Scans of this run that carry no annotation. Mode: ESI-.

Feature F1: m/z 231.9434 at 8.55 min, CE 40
61.988[57%];136.876[4%];146.966[18%];153.921[4%];179.184[5%];197.900[4%];201.072[36%];202.079[100%];203.087[91%]

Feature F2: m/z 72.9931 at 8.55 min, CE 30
72.993[7%];73.030[100%]

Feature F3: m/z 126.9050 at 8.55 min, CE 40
51.454[2%];61.988[8%];90.689[2%];126.905[100%]

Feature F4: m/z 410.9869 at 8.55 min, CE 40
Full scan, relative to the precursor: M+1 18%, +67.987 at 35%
59.014[50%];141.017[40%];182.990[5%];201.072[38%];202.079[90%];203.087[100%];246.982[39%];328.985[10%]

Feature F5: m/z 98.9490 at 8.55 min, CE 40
59.014[31%];60.048[3%];61.015[3%];98.949[100%]

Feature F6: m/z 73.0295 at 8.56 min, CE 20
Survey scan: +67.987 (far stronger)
57.994[100%]

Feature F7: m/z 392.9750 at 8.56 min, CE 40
61.989[18%];70.029[4%];146.966[10%];188.940[6%];201.072[43%];202.079[90%];203.087[100%];268.274[5%];392.973[6%]

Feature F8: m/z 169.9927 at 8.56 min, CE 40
54.177[77%];69.225[81%];94.026[76%];164.666[100%]

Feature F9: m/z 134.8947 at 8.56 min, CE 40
66.010[62%];74.923[3%];83.036[4%];92.026[10%];93.021[24%];99.926[4%];108.032[36%];134.895[100%]

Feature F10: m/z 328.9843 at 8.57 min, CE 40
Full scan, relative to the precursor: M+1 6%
59.014[47%];141.017[20%];162.982[4%];201.072[48%];202.079[100%];203.087[97%];246.982[26%]

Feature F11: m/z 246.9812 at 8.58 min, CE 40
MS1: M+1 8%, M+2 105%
59.014[54%];68.956[4%];141.017[21%];201.072[36%];202.079[100%];203.087[95%]

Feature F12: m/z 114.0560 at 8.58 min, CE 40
81.011[13%];86.841[18%];114.056[100%]

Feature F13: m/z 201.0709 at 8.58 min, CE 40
59.014[100%];105.940[7%];181.206[7%];201.072[79%]

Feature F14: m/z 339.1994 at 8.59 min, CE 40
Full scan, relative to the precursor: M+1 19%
117.094[3%];183.012[17%];201.072[35%];202.079[98%];203.087[100%];336.184[4%];339.199[38%]

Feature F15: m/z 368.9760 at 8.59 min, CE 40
59.014[15%];61.989[11%];201.071[34%];202.079[89%];202.976[4%];203.087[100%];204.972[10%];286.976[4%]

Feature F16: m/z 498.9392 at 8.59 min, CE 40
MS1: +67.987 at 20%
61.989[18%];62.896[4%];102.889[3%];146.966[11%];201.072[33%];202.079[96%];203.087[100%];213.948[3%];334.936[4%];447.721[4%];493.199[4%]

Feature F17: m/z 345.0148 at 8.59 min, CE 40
55.009[4%];59.014[34%];109.108[4%];141.017[23%];152.079[4%];201.072[37%];202.079[99%];202.976[4%];203.087[100%]

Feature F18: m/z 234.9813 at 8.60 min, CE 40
59.014[8%];61.958[4%];168.990[14%];201.072[44%];202.079[99%];203.087[100%];234.982[11%]

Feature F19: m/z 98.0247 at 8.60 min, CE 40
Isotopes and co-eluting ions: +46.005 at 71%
68.087[8%];98.025[100%]

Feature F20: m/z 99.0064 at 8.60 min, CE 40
59.014[100%];81.928[10%];99.008[13%]

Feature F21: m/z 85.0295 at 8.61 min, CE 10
57.993[39%];85.030[100%]

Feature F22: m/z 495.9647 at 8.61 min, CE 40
52.969[3%];61.988[18%];143.993[5%];201.071[34%];202.079[92%];203.087[100%];249.955[5%];331.960[7%];462.342[3%]

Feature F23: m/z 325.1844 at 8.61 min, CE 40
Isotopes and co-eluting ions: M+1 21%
91.120[4%];130.836[3%];183.013[17%];184.020[4%];201.071[35%];202.079[96%];203.050[5%];203.087[100%];325.184[38%]

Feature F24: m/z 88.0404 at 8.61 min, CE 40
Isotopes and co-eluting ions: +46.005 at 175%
53.788[5%];54.270[5%];63.882[5%];65.950[5%];84.600[5%];88.040[100%]

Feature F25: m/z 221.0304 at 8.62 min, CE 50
59.014[6%];97.097[3%];201.071[39%];202.079[100%];203.087[88%]

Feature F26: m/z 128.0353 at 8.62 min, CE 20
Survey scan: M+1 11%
77.161[3%];81.872[3%];101.360[3%];128.035[100%]

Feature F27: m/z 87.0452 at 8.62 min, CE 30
70.364[37%];87.045[100%]

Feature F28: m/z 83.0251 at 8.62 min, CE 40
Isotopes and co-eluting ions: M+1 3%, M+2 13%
68.002[5%];83.025[100%]

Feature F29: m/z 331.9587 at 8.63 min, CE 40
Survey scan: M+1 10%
61.988[82%];76.049[3%];143.992[16%];201.072[48%];202.079[92%];203.087[100%];249.955[10%];316.716[4%]

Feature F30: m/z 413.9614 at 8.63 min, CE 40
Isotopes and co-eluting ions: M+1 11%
56.890[4%];61.988[37%];99.095[3%];130.913[3%];143.992[7%];201.072[31%];202.079[92%];203.087[100%];249.957[11%];331.960[5%]

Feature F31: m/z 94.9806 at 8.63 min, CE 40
76.970[100%];77.544[7%];79.137[7%];94.981[53%]

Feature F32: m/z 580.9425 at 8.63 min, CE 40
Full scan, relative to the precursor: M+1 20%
61.989[16%];71.910[4%];124.047[3%];146.966[13%];201.072[39%];202.079[100%];202.977[5%];203.087[99%];264.233[4%];321.050[4%];334.936[5%]

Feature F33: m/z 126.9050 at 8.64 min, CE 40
59.014[3%];61.988[5%];74.246[2%];75.840[2%];91.951[2%];106.873[2%];126.905[100%]

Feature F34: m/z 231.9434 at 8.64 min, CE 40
61.988[47%];146.966[13%];173.801[3%];201.071[38%];202.079[100%];203.087[92%]

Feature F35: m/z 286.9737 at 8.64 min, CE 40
59.014[18%];166.026[4%];201.072[38%];202.079[100%];203.087[99%];204.972[11%];217.990[4%];266.801[4%]

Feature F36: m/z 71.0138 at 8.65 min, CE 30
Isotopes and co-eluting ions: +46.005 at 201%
58.595[26%];71.014[100%]

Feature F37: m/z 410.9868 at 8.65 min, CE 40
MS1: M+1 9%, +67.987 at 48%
59.014[40%];141.017[25%];178.906[5%];201.071[45%];202.079[98%];202.978[5%];203.087[100%];246.899[5%];246.981[37%];328.984[7%]

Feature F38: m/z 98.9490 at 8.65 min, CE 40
51.358[3%];54.453[3%];59.014[35%];73.674[3%];83.551[3%];98.949[100%]

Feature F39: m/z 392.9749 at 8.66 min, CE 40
61.989[21%];80.910[5%];146.967[11%];201.072[39%];202.079[99%];203.087[100%];275.067[5%];290.708[6%];392.975[13%]

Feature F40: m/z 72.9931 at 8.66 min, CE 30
56.939[34%];72.993[100%]

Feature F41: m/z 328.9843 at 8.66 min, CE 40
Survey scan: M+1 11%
59.014[63%];106.940[5%];141.018[26%];201.072[42%];202.079[98%];203.087[100%];246.982[25%];254.226[6%]

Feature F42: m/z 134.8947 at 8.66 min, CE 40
66.010[87%];92.026[17%];93.021[32%];108.032[43%];134.895[100%]

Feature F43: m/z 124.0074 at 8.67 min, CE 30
53.069[29%];79.957[54%];124.007[100%]

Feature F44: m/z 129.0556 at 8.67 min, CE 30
50.805[100%];81.642[99%];91.463[79%];95.488[75%]

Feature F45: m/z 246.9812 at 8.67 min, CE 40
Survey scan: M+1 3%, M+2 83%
59.014[68%];72.925[4%];141.017[24%];201.072[32%];202.079[100%];203.087[91%];224.832[5%]

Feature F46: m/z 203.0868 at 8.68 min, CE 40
148.552[7%];151.321[6%];169.645[7%];194.532[7%];201.071[40%];203.087[100%]

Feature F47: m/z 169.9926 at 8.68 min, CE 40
58.144[74%];68.902[71%];74.576[74%];76.219[80%];80.155[100%];92.908[74%];118.484[74%];124.189[84%]

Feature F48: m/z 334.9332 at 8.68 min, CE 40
58.035[5%];61.988[44%];127.936[5%];146.966[26%];149.004[7%];201.072[44%];202.079[100%];203.087[97%];241.786[5%];260.010[5%];292.761[5%]

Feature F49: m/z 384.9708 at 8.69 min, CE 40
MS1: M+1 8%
61.217[5%];63.848[5%];99.584[5%];169.439[5%];201.072[34%];202.079[100%];203.087[99%];343.621[5%]

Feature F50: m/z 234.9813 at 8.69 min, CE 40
59.014[11%];64.949[5%];168.989[18%];201.071[43%];202.079[100%];203.087[99%];234.981[9%]

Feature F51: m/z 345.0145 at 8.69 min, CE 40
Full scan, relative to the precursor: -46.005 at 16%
59.014[45%];141.017[26%];201.072[24%];202.079[100%];203.088[88%]

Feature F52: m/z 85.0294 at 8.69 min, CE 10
57.993[28%];85.030[100%]

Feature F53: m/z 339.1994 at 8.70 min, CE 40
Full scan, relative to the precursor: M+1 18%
61.989[4%];86.011[3%];158.953[3%];183.013[23%];201.071[42%];202.079[99%];203.087[100%];339.200[44%]

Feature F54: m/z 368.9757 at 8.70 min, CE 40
59.014[15%];61.988[4%];66.084[3%];201.072[39%];202.079[94%];202.978[4%];203.087[100%];204.970[10%]

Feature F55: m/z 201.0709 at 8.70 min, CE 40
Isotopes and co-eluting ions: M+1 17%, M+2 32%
59.014[99%];64.726[9%];87.306[9%];201.072[100%]

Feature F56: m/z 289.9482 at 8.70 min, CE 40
61.988[26%];79.990[3%];201.071[35%];202.079[89%];203.087[100%];268.741[3%]

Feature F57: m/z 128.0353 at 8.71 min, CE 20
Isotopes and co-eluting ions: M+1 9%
87.600[3%];105.469[3%];112.630[3%];128.035[100%]

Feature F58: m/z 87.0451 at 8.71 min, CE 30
56.185[27%];56.373[26%];79.991[27%];87.045[100%]

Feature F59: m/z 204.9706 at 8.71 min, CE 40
59.014[22%];61.953[4%];61.989[10%];92.937[3%];201.072[36%];202.079[100%];203.087[98%]

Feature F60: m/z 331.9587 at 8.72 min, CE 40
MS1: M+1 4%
61.988[87%];143.992[14%];201.072[36%];202.079[100%];203.087[92%];249.956[8%]

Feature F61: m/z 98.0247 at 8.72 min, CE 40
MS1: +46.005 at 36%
71.249[6%];93.917[5%];94.495[6%];98.025[100%]

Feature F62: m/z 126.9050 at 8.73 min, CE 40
61.988[7%];111.099[2%];126.905[100%]

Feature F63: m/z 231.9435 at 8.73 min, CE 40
61.988[63%];146.966[19%];181.072[3%];181.176[3%];201.071[42%];202.079[100%];202.977[5%];203.087[99%]

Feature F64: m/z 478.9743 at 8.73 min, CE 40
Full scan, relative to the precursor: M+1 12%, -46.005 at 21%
201.072[42%];202.079[100%];202.979[3%];203.088[93%];207.931[4%];303.733[3%];321.935[4%]

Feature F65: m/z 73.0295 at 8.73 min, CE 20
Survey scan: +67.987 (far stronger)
53.049[100%];64.175[94%]

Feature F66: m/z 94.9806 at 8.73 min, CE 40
68.014[6%];76.970[100%];94.981[65%]

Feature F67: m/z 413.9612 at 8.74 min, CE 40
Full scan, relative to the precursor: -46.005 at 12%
61.988[30%];143.992[7%];201.072[37%];202.079[94%];202.978[4%];203.087[100%];249.956[9%]

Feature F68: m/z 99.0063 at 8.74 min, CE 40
59.014[100%];94.943[14%];99.009[16%]

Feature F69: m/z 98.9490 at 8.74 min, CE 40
59.014[25%];98.949[100%]

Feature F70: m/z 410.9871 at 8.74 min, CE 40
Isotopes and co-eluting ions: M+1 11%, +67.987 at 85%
59.014[19%];62.018[4%];141.017[16%];201.072[34%];202.079[95%];203.052[4%];203.087[100%];219.082[3%];246.981[17%]

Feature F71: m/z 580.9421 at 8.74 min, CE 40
61.989[16%];146.966[9%];201.071[33%];202.079[100%];202.103[5%];203.087[85%]

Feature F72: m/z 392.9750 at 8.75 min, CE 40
61.989[11%];146.967[5%];185.207[3%];201.072[44%];202.079[100%];202.978[3%];203.087[96%];392.975[5%]

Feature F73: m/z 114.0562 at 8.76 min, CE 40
55.932[18%];72.465[16%];88.475[15%];100.616[18%];114.056[100%]

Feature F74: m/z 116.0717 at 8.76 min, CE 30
99.926[37%];116.072[100%]

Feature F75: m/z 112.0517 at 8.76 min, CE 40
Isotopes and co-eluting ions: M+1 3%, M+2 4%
68.002[6%];112.052[100%]

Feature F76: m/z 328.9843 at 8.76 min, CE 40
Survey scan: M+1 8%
59.014[28%];141.017[18%];201.072[33%];202.079[100%];202.979[4%];203.087[94%];219.080[3%];246.982[13%]

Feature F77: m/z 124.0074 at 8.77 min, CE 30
51.014[23%];79.958[28%];124.007[100%]

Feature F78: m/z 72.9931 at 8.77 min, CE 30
56.830[42%];72.993[100%]

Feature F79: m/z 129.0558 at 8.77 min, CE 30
56.437[87%];60.642[81%];63.234[100%];70.198[91%];71.326[81%];77.075[82%]

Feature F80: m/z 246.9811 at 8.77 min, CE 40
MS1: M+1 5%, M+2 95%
59.014[46%];141.017[16%];201.071[31%];202.079[100%];203.087[95%]

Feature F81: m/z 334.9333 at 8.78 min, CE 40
61.988[29%];146.966[19%];201.071[41%];202.079[100%];203.087[98%];220.138[3%]

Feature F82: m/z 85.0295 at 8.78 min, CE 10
57.993[34%];85.030[100%]

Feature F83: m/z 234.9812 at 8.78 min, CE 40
59.014[14%];146.898[5%];168.990[14%];201.072[20%];202.079[100%];203.087[88%];203.232[4%];234.983[9%]

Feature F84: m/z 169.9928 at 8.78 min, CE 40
78.559[98%];109.915[100%]

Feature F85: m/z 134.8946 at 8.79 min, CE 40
51.022[5%];65.949[5%];66.010[93%];92.026[10%];93.021[37%];97.075[4%];108.032[36%];130.064[5%];134.895[100%]

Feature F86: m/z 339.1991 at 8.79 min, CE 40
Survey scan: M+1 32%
183.012[36%];184.019[5%];201.072[25%];202.079[95%];203.087[100%];339.199[86%]

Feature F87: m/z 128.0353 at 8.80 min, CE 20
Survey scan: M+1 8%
98.172[3%];110.991[3%];128.035[100%]

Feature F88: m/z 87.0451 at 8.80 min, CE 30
76.342[23%];84.833[21%];87.045[100%]

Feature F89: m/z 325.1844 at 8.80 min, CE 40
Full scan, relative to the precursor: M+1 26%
183.013[29%];201.071[32%];202.079[100%];203.087[85%];320.231[5%];325.185[64%]

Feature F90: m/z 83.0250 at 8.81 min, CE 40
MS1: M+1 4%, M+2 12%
68.002[5%];83.025[100%]

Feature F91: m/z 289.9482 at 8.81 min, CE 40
61.988[45%];195.981[5%];201.070[32%];202.079[97%];203.087[100%]

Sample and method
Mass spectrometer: Thermo Orbitrap Exploris 120
Sample: method: QC scan range m/z 70-1050; run type: pooled QC; chromatography: HILIC; Atlantis Premier BEH Z-HILIC Column (2.1 × 100 mm, 1.7 μm); material: Colon
Dataset: Untargeted metabolomics of the colon tissues from TIGARf/f mice and TIGARf/fVil1-Cre mice
